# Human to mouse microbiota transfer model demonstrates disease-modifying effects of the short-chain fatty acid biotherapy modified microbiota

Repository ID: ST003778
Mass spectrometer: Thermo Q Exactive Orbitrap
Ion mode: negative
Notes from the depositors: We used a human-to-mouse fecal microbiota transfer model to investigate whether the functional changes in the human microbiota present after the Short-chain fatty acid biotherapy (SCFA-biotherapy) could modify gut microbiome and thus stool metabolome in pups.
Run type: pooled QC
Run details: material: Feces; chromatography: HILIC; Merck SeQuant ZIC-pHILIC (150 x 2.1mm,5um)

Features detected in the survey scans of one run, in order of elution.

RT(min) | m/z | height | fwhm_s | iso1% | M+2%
11.58 | 207.9450 | 8.2e4 | 21 | - | -
11.59 | 225.0644 | 3.6e5 | 18 | 13 | -
11.59 | 331.0284 | 7.6e4 | 16 | - | -
11.59 | 190.0509 | 4.7e4 | 86 | - | -
11.61 | 892.4057 | 1.3e5 | 15 | 48 | -
11.61 | 296.7971 | 7.7e4 | 17 | 57 | -
11.61 | 371.0206 | 5.3e4 | 16 | - | -
11.61 | 542.9569 | 5.3e4 | 16 | - | -
11.61 | 476.9847 | 4.4e4 | 16 | - | -
11.62 | 436.9929 | 6.3e4 | 17 | - | -
11.64 | 281.0754 | 1.1e5 | 18 | - | -
11.64 | 445.6988 | 1.0e5 | 16 | 45 | -
11.65 | 265.0569 | 9.5e4 | 16 | - | -
11.65 | 418.9299 | 4.4e4 | 15 | - | -
11.67 | 113.0356 | 1.8e5 | 16 | - | -
11.67 | 129.0431 | 1.0e5 | 20 | - | -
11.67 | 299.0860 | 6.5e4 | 17 | - | -
11.67 | 266.5946 | 5.7e4 | 12 | - | -
11.67 | 293.1143 | 5.2e4 | 14 | - | -
11.69 | 171.0773 | 1.6e5 | 19 | - | -
11.69 | 534.1966 | 9.2e4 | 13 | 28 | -
11.69 | 444.2100 | 7.5e4 | 13 | - | -
11.69 | 106.0409 | 6.9e4 | 6 | - | -
11.69 | 100.9923 | 5.5e4 | 23 | - | -
11.70 | 259.1298 | 1.0e5 | 17 | - | -
11.70 | 365.9479 | 4.5e4 | 6 | - | -
11.73 | 440.8865 | 6.8e4 | 136 | - | -
11.77 | 503.8225 | 8.2e4 | 32 | - | -
11.78 | 347.8855 | 3.4e5 | 114 | - | -
11.78 | 100.9783 | 6.3e4 | 14 | - | -
11.80 | 238.1082 | 4.4e4 | 105 | - | -
11.81 | 410.8657 | 4.5e4 | 34 | - | -
11.81 | 651.7731 | 4.5e4 | 29 | - | -
11.83 | 100.9735 | 6.2e4 | 17 | - | -
11.83 | 100.9976 | 4.8e4 | 10 | - | -
11.84 | 397.8588 | 2.2e5 | 88 | - | -
11.84 | 546.8229 | 1.2e5 | 125 | - | -
11.84 | 258.9090 | 1.1e5 | 39 | - | -
11.84 | 495.8352 | 7.5e4 | 32 | - | -
11.84 | 350.1025 | 7.1e4 | 14 | - | -
